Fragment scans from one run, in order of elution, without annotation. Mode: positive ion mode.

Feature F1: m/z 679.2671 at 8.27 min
{"mass": [677.479, 677.447, 638.323, 637.322, 583.267, 582.259, 581.256, 525.187, 393.097, 367.153, 366.147, 365.145, 338.118, 337.112, 337.032],
 "rel_int": [3, 3, 7, 21, 3, 7, 26, 7, 5, 2, 20, 100, 9, 49, 5]}

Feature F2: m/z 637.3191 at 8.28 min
{"mass": [637.319, 635.472, 634.487, 583.265, 582.259, 581.255, 526.194, 525.191, 469.127, 394.099, 393.094, 338.036, 337.116, 337.031, 325.205, 239.050, 189.165, 147.120],
 "rel_int": [42, 3, 2, 4, 29, 100, 11, 34, 6, 6, 41, 4, 5, 29, 6, 5, 2, 9]}

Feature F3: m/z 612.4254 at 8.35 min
{"mass": [612.426, 610.454, 610.422, 610.362, 609.409, 609.353, 389.165, 351.152, 317.181, 315.102, 283.275, 209.062, 167.075],
 "rel_int": [100, 2, 2, 1, 3, 3, 3, 1, 2, 4, 2, 2, 2]}

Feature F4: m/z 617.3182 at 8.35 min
{"mass": [617.320, 615.442, 614.440, 613.934, 561.255, 558.025, 540.018, 477.999, 476.009, 455.995, 415.979, 413.986, 393.980, 389.178, 331.101, 315.103, 269.144, 259.039],
 "rel_int": [100, 12, 16, 12, 12, 15, 52, 17, 8, 8, 7, 8, 15, 18, 7, 33, 16, 15]}

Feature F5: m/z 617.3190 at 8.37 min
{"mass": [617.317, 615.446, 614.437, 613.928, 561.259, 558.024, 540.016, 477.999, 476.003, 455.995, 415.984, 413.979, 389.177, 331.964, 315.104, 269.140, 259.041, 179.072],
 "rel_int": [100, 12, 18, 7, 10, 19, 62, 24, 9, 12, 12, 7, 16, 6, 33, 19, 12, 14]}

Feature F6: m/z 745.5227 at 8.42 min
{"mass": [745.522, 743.539, 743.498, 742.515, 429.295, 337.116, 310.290],
 "rel_int": [100, 2, 1, 2, 1, 1, 1]}

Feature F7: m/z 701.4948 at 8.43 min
{"mass": [701.495, 699.488, 699.428, 698.468, 365.142, 310.283, 309.283, 133.090],
 "rel_int": [100, 1, 1, 1, 1, 1, 1, 1]}

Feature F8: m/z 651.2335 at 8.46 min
{"mass": [649.460, 648.941, 648.484, 338.116, 337.112, 310.287, 309.286],
 "rel_int": [3, 2, 2, 18, 100, 2, 12]}

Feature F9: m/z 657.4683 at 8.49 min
{"mass": [657.467, 655.456, 654.413, 339.120, 338.118],
 "rel_int": [100, 3, 2, 2, 2]}

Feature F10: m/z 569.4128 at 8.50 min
{"mass": [569.413, 567.872, 567.388, 567.315, 394.384, 369.366, 368.360, 337.117, 312.303, 311.298, 123.119, 102.089],
 "rel_int": [100, 1, 2, 1, 1, 6, 22, 1, 2, 6, 5, 1]}

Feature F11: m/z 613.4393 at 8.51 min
{"mass": [613.439, 611.917, 611.419, 610.351, 317.179, 161.137],
 "rel_int": [100, 10, 16, 2, 2, 1]}

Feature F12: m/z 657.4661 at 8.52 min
{"mass": [657.467, 655.925, 655.437, 339.115, 338.113, 337.109],
 "rel_int": [100, 3, 7, 3, 3, 4]}

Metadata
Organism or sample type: Homo sapiens
Instrument: maXis
Study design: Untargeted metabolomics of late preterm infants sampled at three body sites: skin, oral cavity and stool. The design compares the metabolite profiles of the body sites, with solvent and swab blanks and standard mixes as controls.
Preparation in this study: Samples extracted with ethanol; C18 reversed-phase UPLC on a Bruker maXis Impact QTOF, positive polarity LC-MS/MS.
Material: skin swab
Clinical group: healthy late preterm infant
Method: C18 RP-UPLC maXis Impact positive mode
MassIVE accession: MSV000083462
